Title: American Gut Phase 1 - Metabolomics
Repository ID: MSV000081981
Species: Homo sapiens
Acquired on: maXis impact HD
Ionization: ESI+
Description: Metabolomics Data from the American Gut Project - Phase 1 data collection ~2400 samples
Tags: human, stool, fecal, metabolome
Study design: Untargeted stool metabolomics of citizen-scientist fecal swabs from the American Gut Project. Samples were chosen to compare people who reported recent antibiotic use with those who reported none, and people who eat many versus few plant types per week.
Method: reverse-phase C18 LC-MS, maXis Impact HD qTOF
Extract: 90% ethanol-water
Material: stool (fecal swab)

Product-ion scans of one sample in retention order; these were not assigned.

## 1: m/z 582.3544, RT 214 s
89.0602   672,
102.0688   285,
103.0363   80,
124.0857   99,
133.0851   999,
134.0887   82,
151.0699   87,
155.0994   233,
166.0922   130,
168.1067   158,
169.0735   80,
175.0972   181,
177.1139   551,
178.1176   127,
188.1047   146,
199.1263   217,
221.1374   539,
232.1249   155,
233.1401   90,
243.1556   214,
265.1774   108,
326.0322   104,
331.2094   163,
350.9509   75,
351.2033   85,
355.2184   78,
371.2327   87,
503.7133   97,
529.0076   78,
556.9484   78,
558.0145   85,
571.3421   122,
571.8211   80,
579.8447   191,
580.3455   165,
580.8389   80

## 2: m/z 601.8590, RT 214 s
88.0495   104,
89.0606   721,
124.0825   101,
133.0879   808,
134.0839   108,
144.0822   163,
166.0941   97,
177.1134   440,
188.1023   114,
199.0940   101,
221.1375   104,
235.0458   101,
243.1635   163,
264.0724   121,
276.1588   163,
279.1842   132,
307.1435   118,
348.2070   104,
423.3422   111,
460.9626   104,
502.0713   108,
523.2661   139,
591.3778   430,
591.8799   97,
593.3447   295,
593.8481   479,
594.3470   361,
599.3812   236,
599.8031   142,
599.8845   243,
600.1240   101,
601.8529   999

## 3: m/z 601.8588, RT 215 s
89.0592   363,
117.9349   122,
133.0867   492,
134.0903   178,
144.0752   237,
155.0995   122,
158.9956   126,
159.0943   107,
166.0883   259,
177.1121   289,
178.1173   122,
188.0938   104,
221.1410   152,
232.1261   174,
243.1583   122,
283.1732   122,
327.2004   130,
353.2273   133,
359.1641   115,
388.0010   126,
430.7439   107,
434.8664   155,
472.2927   107,
494.3165   107,
503.3386   141,
505.2833   130,
522.5659   126,
582.8724   152,
590.8756   296,
593.3523   999,
593.8433   314,
594.3640   192,
599.3753   629,
599.8853   118,
600.2344   148,
601.8541   851

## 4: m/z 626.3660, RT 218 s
89.0609   63,
133.0855   83,
177.1115   24,
187.9634   21,
227.9252   26,
232.9234   21,
245.9416   55,
246.9233   31,
247.9345   47,
248.9199   23,
249.9292   22,
269.9360   56,
270.9317   25,
287.9473   26,
290.9330   39,
291.9369   21,
311.9482   31,
329.9601   35,
331.9521   33,
332.9556   22,
349.9758   24,
373.9680   42,
374.9704   29,
393.9717   53,
394.9704   24,
477.9601   23,
477.9973   40,
478.9874   34,
541.0020   88,
542.0170   28,
559.0224   40,
622.0188   35,
622.8909   32,
623.0317   999,
623.8747   40,
624.0366   353

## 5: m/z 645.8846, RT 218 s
89.0665   147,
133.0882   179,
166.0910   103,
186.9610   78,
240.1157   106,
265.1711   103,
313.1227   91,
341.1953   110,
342.1990   106,
364.1567   78,
401.0378   78,
405.6702   88,
407.0594   113,
453.2356   97,
457.9984   81,
491.3131   81,
524.0937   122,
542.0225   110,
543.0833   81,
556.1115   106,
568.2382   119,
591.3456   81,
634.8997   298,
635.3959   150,
636.8897   110,
637.3699   291,
637.8705   81,
638.3768   110,
643.3088   106,
643.4174   85,
643.9084   257,
644.0151   229,
645.8873   999

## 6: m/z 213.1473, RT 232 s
125.9866   67,
131.9292   52,
162.0053   55,
164.9330   87,
170.9625   52,
177.9203   50,
194.0264   40,
210.9552   60,
213.1461   999

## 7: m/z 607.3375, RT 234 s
106.0758   54,
125.0987   64,
155.1091   77,
170.1179   72,
171.0674   67,
175.0994   72,
199.1039   61,
225.1621   51,
256.9877   69,
260.1507   77,
280.1650   87,
287.9706   64,
298.1302   56,
305.0356   61,
306.2051   64,
307.0819   77,
315.1287   56,
334.8763   59,
358.1761   61,
424.2444   56,
480.2227   56,
481.2876   59,
487.8436   64,
508.4550   77,
524.8244   64,
548.8656   102,
551.9727   85,
567.0183   69,
571.0776   56,
580.8939   54,
590.3316   54,
601.3954   54,
604.3510   56,
605.3031   146,
605.3805   123,
607.3296   999

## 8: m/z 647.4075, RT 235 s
89.0574   160,
99.0434   179,
103.0372   154,
124.0813   173,
125.1004   166,
133.0871   524,
134.0889   204,
151.0500   210,
189.1161   166,
209.8001   222,
215.1267   697,
216.1241   173,
223.0210   247,
236.1167   259,
237.1687   173,
259.1495   376,
263.0172   142,
265.0686   191,
268.9481   166,
303.1821   327,
347.2094   259,
379.8541   154,
406.4229   216,
411.0376   154,
411.2619   321,
448.1244   160,
528.6196   148,
528.8876   166,
558.4432   185,
611.3683   463,
615.4992   197,
629.3732   382,
644.0114   216,
644.1711   197,
645.2834   241,
647.4078   999

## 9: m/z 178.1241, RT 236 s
81.8916   102,
115.0092   54,
119.0507   89,
121.0640   70,
178.1220   999

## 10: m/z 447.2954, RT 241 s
139.1087   66,
181.0858   40,
181.1268   32,
191.0861   40,
193.1182   42,
202.9140   44,
211.1440   40,
227.1295   44,
229.1502   48,
277.1395   52,
282.0907   34,
307.1661   34,
311.1690   56,
328.6792   34,
329.2039   54,
358.9943   36,
363.1606   48,
391.1736   56,
405.8975   38,
410.9791   46,
412.0159   46,
413.1929   36,
422.0560   32,
427.1454   34,
429.2027   54,
429.9870   46,
431.3306   38,
436.1368   46,
444.3149   56,
447.2900   999

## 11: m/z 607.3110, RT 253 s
81.0549   102,
121.1017   83,
131.9294   93,
133.0876   144,
148.0732   301,
166.0850   919,
167.0880   90,
180.1006   96,
187.1256   77,
210.1105   67,
211.1318   96,
224.1392   70,
229.0745   86,
236.1296   122,
273.1422   77,
291.1716   980,
292.1717   256,
293.1859   195,
297.1658   86,
336.1644   74,
345.1840   74,
360.1774   83,
387.8015   77,
420.7629   80,
458.1317   106,
511.3609   99,
512.7576   125,
513.2737   74,
558.0690   77,
558.8524   83,
561.1572   70,
578.3372   99,
582.9278   77,
589.3251   147,
605.2614   93,
607.3164   999

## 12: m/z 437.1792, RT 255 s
127.0052   46,
135.0059   49,
139.1021   59,
142.0784   49,
146.0961   77,
168.9823   79,
175.1141   246,
180.0349   64,
186.1355   46,
221.1343   90,
235.1318   72,
266.1849   56,
289.1055   85,
302.0281   54,
317.1451   54,
354.9996   51,
357.1381   69,
363.9447   95,
365.1712   51,
375.2618   51,
377.1530   213,
379.1676   123,
394.0620   59,
396.0011   49,
399.2868   85,
412.0278   90,
413.6843   77,
417.0862   61,
418.1221   41,
419.2526   51,
435.2947   44,
437.1827   999

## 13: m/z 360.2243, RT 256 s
123.1154   211,
138.1228   211,
142.0847   203,
145.1067   156,
155.0863   242,
163.1117   140,
173.0956   164,
177.1556   148,
183.1224   187,
185.1355   172,
193.0479   226,
195.0758   304,
199.1146   148,
199.1479   195,
218.8659   351,
225.1698   195,
233.1547   187,
247.0894   242,
250.1986   156,
253.1925   226,
257.1725   187,
267.8873   164,
268.1832   296,
285.1709   382,
291.1759   304,
292.0493   203,
294.8765   187,
295.2070   999,
299.1984   148,
304.1295   242,
313.2173   179,
314.2126   164,
341.2040   172,
353.6718   187,
358.1420   172,
360.2198   265

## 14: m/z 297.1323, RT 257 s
95.0842   89,
129.0021   75,
131.0870   64,
151.0775   72,
159.0085   72,
172.1499   81,
172.9487   64,
197.0747   58,
215.1423   120,
216.1151   61,
224.9603   53,
235.1276   89,
237.1109   153,
260.9048   53,
263.2317   67,
264.9180   106,
274.8679   61,
275.0494   75,
276.0510   92,
279.0791   89,
279.2191   72,
281.1730   50,
281.7059   64,
286.8607   89,
295.1496   100,
295.2061   95,
297.1327   999

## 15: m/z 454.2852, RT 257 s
118.0730   245,
124.0801   296,
187.1245   183,
201.0740   194,
203.1462   479,
248.9047   173,
251.1143   194,
260.1062   377,
278.9170   275,
335.1394   265,
339.1394   183,
341.2387   296,
343.0756   204,
357.0141   183,
375.2565   255,
375.2925   194,
393.1553   285,
393.2369   245,
393.2620   255,
395.2746   204,
406.0430   255,
414.3117   183,
415.2553   194,
419.2361   204,
431.0940   234,
434.2511   255,
439.0666   173,
452.1833   183,
452.2630   163,
454.2894   999

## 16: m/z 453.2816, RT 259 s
100.9441   23,
117.0372   28,
125.0378   29,
149.0177   35,
175.1495   28,
179.0618   27,
193.1249   31,
201.1649   32,
211.1738   27,
233.2332   31,
237.1753   27,
243.1362   27,
248.0856   35,
336.2261   32,
340.0994   48,
345.2822   32,
351.2586   140,
358.8789   27,
360.1534   44,
361.0298   24,
364.9913   28,
392.2440   43,
393.1566   28,
393.2701   21,
393.8450   23,
398.0290   61,
400.8410   32,
418.1725   32,
422.0763   37,
422.9374   24,
433.3490   36,
437.3573   24,
453.2851   999

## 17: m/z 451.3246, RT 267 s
83.0507   83,
121.1016   59,
135.1151   66,
137.9870   66,
145.1024   74,
147.1141   98,
156.0637   76,
158.0799   71,
159.1180   66,
191.1466   69,
199.1135   71,
199.1460   61,
211.1458   145,
214.1100   83,
218.9300   69,
223.1530   66,
239.1767   59,
243.1726   187,
245.1145   66,
259.1670   74,
293.1879   69,
313.2515   59,
317.8356   81,
319.2070   64,
321.1231   59,
321.2558   167,
339.2679   268,
357.1730   71,
397.3043   66,
414.3008   999,
415.3028   432,
430.3040   66,
431.3087   69,
432.3101   137,
433.3068   115,
449.2138   64

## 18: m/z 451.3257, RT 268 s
76.0381   53,
130.0798   68,
133.1063   53,
137.0560   45,
147.0863   57,
152.0633   55,
158.0768   89,
159.1141   55,
161.0984   47,
161.1328   76,
199.1479   44,
201.1671   131,
213.1231   59,
213.1688   51,
225.1682   99,
227.1792   47,
230.1974   51,
243.1799   91,
245.1904   110,
255.1772   44,
265.1204   59,
285.1329   61,
290.2011   70,
297.2504   66,
321.1744   66,
321.2573   108,
339.2698   100,
341.2681   51,
345.1078   53,
403.1566   95,
410.4995   80,
414.2986   999,
415.3028   273,
416.3177   59,
432.3073   190,
440.6716   53

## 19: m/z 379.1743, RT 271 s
79.0556   127,
98.9837   57,
115.9623   91,
142.0772   81,
157.1016   85,
178.0922   75,
181.1496   85,
193.9635   69,
199.1303   51,
210.1151   66,
236.1972   103,
239.1422   72,
243.1443   72,
287.0598   75,
288.0504   97,
305.9504   75,
315.9855   75,
319.1499   169,
336.0263   94,
341.2218   54,
342.4186   66,
345.9365   112,
358.2141   57,
358.4293   78,
375.1981   63,
376.9072   72,
377.1932   81,
379.1759   999

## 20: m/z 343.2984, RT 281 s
80.9508   48,
95.0516   42,
107.0845   27,
129.0658   30,
142.0799   25,
147.0384   37,
161.1351   37,
183.1749   24,
207.0528   37,
214.9497   30,
240.1925   31,
240.2311   999,
240.8817   56,
241.1563   24,
241.2340   161,
245.1895   24,
301.0233   43,
301.1247   34,
307.1887   21,
315.2245   25,
316.0362   22,
316.2557   50,
321.9283   25,
323.1987   24,
325.2524   25,
341.2719   22,
343.2982   85

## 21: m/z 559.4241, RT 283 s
83.0842   291,
112.0834   541,
115.0757   319,
115.9591   264,
117.0904   874,
127.9201   278,
155.1022   389,
168.8996   291,
175.1352   999,
228.9634   402,
241.9640   361,
289.1747   444,
326.2497   361,
332.0932   278,
356.9477   472,
359.1428   278,
369.2044   250,
370.6989   486,
425.3137   250,
440.0609   250,
444.3001   319,
455.9943   333,
494.0691   402,
498.4686   624,
500.9013   319,
509.4533   416,
514.9621   430,
518.9932   264,
525.1867   250,
530.4132   500,
534.9651   264,
540.0519   305,
541.3945   708,
542.4124   721,
544.3400   264,
557.2949   694

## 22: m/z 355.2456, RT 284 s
93.0685   32,
107.0436   35,
107.0853   50,
116.0730   30,
133.1070   32,
133.9647   32,
135.1140   40,
147.0639   43,
147.1171   43,
151.1364   40,
165.1554   29,
173.0040   41,
177.1243   41,
203.1808   49,
228.9939   32,
234.1499   37,
255.1035   56,
273.1940   38,
277.7237   32,
281.1463   29,
295.1435   32,
309.9847   49,
312.1714   29,
315.8524   40,
326.1888   50,
339.1978   29,
339.2602   37,
353.0734   32,
353.2415   30,
355.2485   999

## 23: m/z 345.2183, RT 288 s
81.0702   33,
84.9636   30,
146.0619   70,
147.0548   44,
162.0557   61,
169.0896   30,
170.0623   106,
172.0361   52,
173.0876   36,
175.1533   32,
180.0831   44,
183.0536   30,
184.0781   38,
185.0706   54,
189.1615   32,
199.0928   46,
200.0941   53,
202.0785   29,
205.0618   28,
207.0724   46,
219.0759   51,
220.0811   41,
240.2291   32,
249.0511   28,
284.2048   32,
285.1966   269,
286.1969   32,
298.2174   30,
306.8556   29,
310.3203   43,
325.2549   46,
327.2083   38,
343.1382   30,
343.2097   999,
343.2619   31,
345.2200   680

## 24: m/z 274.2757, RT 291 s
85.1035   90,
91.0553   96,
146.0732   84,
235.1270   93,
256.2609   150,
261.8950   60,
274.2760   999

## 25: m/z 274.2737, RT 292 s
97.9903   61,
146.0695   55,
185.1011   78,
196.1020   155,
204.1242   103,
209.0311   68,
233.1294   87,
274.2777   999

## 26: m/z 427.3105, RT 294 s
100.9326   14,
103.0223   10,
117.0899   12,
123.1161   15,
133.0896   25,
161.0468   14,
171.0133   10,
171.0632   10,
171.1384   999,
172.1444   97,
173.1467   17,
215.1631   18,
225.0606   12,
233.1047   22,
259.0556   10,
288.8975   20,
295.1793   19,
299.1983   12,
365.2633   10,
401.1984   18,
401.2602   13,
409.2811   124,
410.2818   32,
411.2395   11,
411.2995   10,
427.3063   34

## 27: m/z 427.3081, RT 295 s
92.9200   21,
99.0815   20,
133.0836   19,
136.1215   13,
171.0224   12,
171.1394   999,
172.1409   106,
224.9379   16,
224.9965   15,
227.1837   16,
257.0186   40,
268.2234   19,
283.1696   19,
307.0614   12,
311.3136   21,
321.2298   30,
343.1217   24,
350.2622   15,
375.2390   23,
383.1057   16,
383.2913   15,
384.3042   19,
398.1858   17,
403.1501   23,
403.1753   19,
409.1424   24,
409.2762   138,
410.2603   25,
415.1921   13,
421.1565   13,
422.3780   13,
425.2157   12,
425.2804   13,
427.3143   47

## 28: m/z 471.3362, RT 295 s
89.0595   14,
127.1118   13,
133.0864   35,
143.0383   15,
147.1180   21,
171.1391   999,
172.1420   61,
173.1408   17,
177.1157   19,
221.1422   12,
327.2146   12,
453.3045   164,
454.3096   51,
454.3466   15,
469.2109   32,
469.2884   16,
471.3358   30

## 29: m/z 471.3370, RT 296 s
89.0587   21,
133.0887   35,
160.0989   12,
171.1387   999,
172.1431   88,
173.1451   15,
177.1098   24,
225.0053   10,
233.1424   10,
248.1672   10,
259.0983   11,
303.2148   16,
331.1688   12,
343.0078   11,
366.2738   11,
389.1923   10,
390.1633   11,
409.1480   12,
428.1304   10,
429.2390   12,
435.2968   11,
452.0520   10,
453.3099   127,
454.3160   61,
455.3035   18,
463.2765   13,
469.2095   23,
469.2823   13,
471.3413   23

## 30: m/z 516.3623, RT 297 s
89.0617   46,
127.1148   19,
133.0853   30,
148.9537   11,
171.1384   999,
172.1415   117,
177.1122   21,
303.2112   12,
327.2037   11,
349.1374   14,
469.1216   10,
497.3344   162,
498.3448   42,
499.3268   12,
514.3558   193,
516.3694   32

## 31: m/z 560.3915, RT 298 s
89.0605   38,
109.1031   10,
133.0863   47,
171.1390   999,
172.1436   122,
177.1134   25,
215.1672   13,
295.1417   11,
303.2111   17,
309.2084   15,
347.2477   12,
415.2562   13,
517.0482   10,
541.3573   184,
542.3597   36,
558.3851   369,
560.3848   24

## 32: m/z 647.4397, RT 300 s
87.0436   41,
89.0583   59,
109.1017   21,
117.0939   19,
133.0877   114,
171.1391   999,
171.1801   17,
172.1429   163,
173.1428   31,
175.0962   23,
177.1097   25,
186.0419   12,
195.0283   12,
215.1634   17,
221.1394   11,
287.2009   16,
303.2205   41,
343.1268   14,
347.2366   24,
353.2261   13,
373.1516   16,
409.1580   15,
419.2177   15,
425.9480   12,
431.7125   13,
437.0171   15,
441.2583   12,
480.5081   16,
507.2813   53,
600.3156   17,
607.3190   14,
629.4106   142,
630.4221   56,
631.4140   18,
641.3364   12,
647.4438   151

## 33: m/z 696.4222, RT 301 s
171.1413   15,
213.1283   16,
236.9784   17,
268.1665   20,
314.8843   17,
317.2184   15,
335.9453   15,
345.2018   13,
369.1324   15,
423.1009   15,
455.5455   15,
511.2495   16,
514.1528   19,
551.2952   29,
552.3005   18,
597.2206   21,
622.3560   17,
692.2701   13,
694.4619   13,
694.7250   15,
696.4183   999

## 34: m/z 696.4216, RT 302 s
101.1337   37,
133.0964   20,
162.1366   20,
190.9462   29,
191.1810   25,
221.1438   53,
226.9854   23,
251.0103   30,
301.7045   28,
325.1579   33,
334.0998   25,
363.1148   23,
385.2553   23,
391.1389   23,
417.0062   30,
427.0260   29,
438.9057   24,
447.2637   22,
495.3192   34,
515.1777   34,
523.3422   52,
530.4385   36,
549.2764   26,
551.2764   44,
551.3006   58,
571.5739   36,
575.2809   41,
582.0466   29,
594.2749   24,
675.2554   31,
681.4002   42,
682.7910   22,
693.4198   22,
693.4700   26,
694.5508   35,
696.4229   999

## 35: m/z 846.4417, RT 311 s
89.0577   59,
117.0790   95,
119.0859   839,
120.0877   67,
135.0813   297,
147.0665   55,
158.1030   50,
182.0228   90,
200.1166   69,
205.1085   59,
214.1416   74,
237.0062   64,
281.1414   121,
282.1111   102,
283.1379   95,
306.2199   57,
309.1480   62,
370.9509   64,
415.2143   999,
416.2141   471,
417.2173   69,
432.2419   338,
433.2544   361,
437.1964   571,
447.2161   50,
448.1503   52,
489.2722   64,
508.0423   67,
549.4800   59,
562.8558   69,
602.2421   55,
673.2830   52,
728.3397   55,
790.1972   62,
809.1741   64,
843.3546   64

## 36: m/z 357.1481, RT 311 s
147.0770   80,
178.1680   60,
181.0697   102,
211.0700   108,
228.9910   57,
288.9966   64,
314.1908   146,
319.2073   102,
323.1644   105,
323.2347   67,
331.1868   108,
355.1991   111,
357.1440   999

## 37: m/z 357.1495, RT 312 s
87.0463   103,
91.0525   66,
92.0587   52,
142.0788   143,
151.0777   66,
171.1146   60,
199.0496   109,
217.0971   92,
229.0495   80,
240.9867   83,
263.2358   63,
265.1402   77,
321.2101   60,
331.2186   94,
332.1937   72,
355.1944   89,
355.2482   160,
357.1459   999

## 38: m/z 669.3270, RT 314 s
117.0710   39,
147.0799   32,
151.0974   36,
164.0825   45,
173.0811   47,
177.1151   66,
227.9940   53,
264.0254   30,
271.2062   53,
305.7127   45,
319.1273   47,
321.2318   41,
323.2683   34,
353.0619   34,
356.2264   58,
357.0192   39,
357.1483   999,
358.1465   64,
359.1548   109,
375.1570   62,
376.1551   54,
385.2053   32,
407.3291   30,
423.1765   62,
428.2269   49,
438.8652   36,
473.3723   45,
489.3433   49,
511.2870   58,
571.3430   88,
601.3488   47,
622.0208   39,
623.0596   36,
640.2791   39,
658.3831   58,
669.3211   124

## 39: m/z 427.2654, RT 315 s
95.0845   18,
97.0649   20,
109.0678   19,
137.1317   37,
155.0757   28,
163.1475   16,
173.0224   20,
174.1371   24,
225.0063   22,
241.1327   36,
245.1504   30,
247.1742   18,
254.2477   181,
259.2087   25,
268.7293   24,
283.9959   21,
285.2443   999,
286.2481   148,
295.1529   17,
301.1768   20,
357.1568   34,
360.2815   19,
365.2070   74,
366.2180   43,
383.0961   21,
389.7344   19,
391.8114   22,
395.2814   24,
405.1586   22,
408.2453   106,
409.2611   60,
411.2561   36,
411.4033   23,
425.2259   26,
425.2614   18,
427.2600   102

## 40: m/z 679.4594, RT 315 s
123.1200   27,
129.0704   41,
173.1175   38,
213.1173   24,
228.9830   28,
251.0474   29,
253.0960   38,
265.0296   43,
265.1708   30,
269.0495   35,
326.2263   25,
328.2619   29,
330.2142   41,
353.1712   55,
353.2329   35,
357.1409   27,
369.1375   28,
371.1700   43,
385.2387   29,
387.1500   27,
406.4796   27,
407.1599   24,
420.1517   37,
441.2549   30,
471.2853   24,
493.2537   27,
526.6776   33,
599.0272   35,
602.3552   25,
603.9466   49,
613.1114   37,
676.5049   33,
677.2983   48,
677.4011   37,
677.4530   27,
679.4647   999
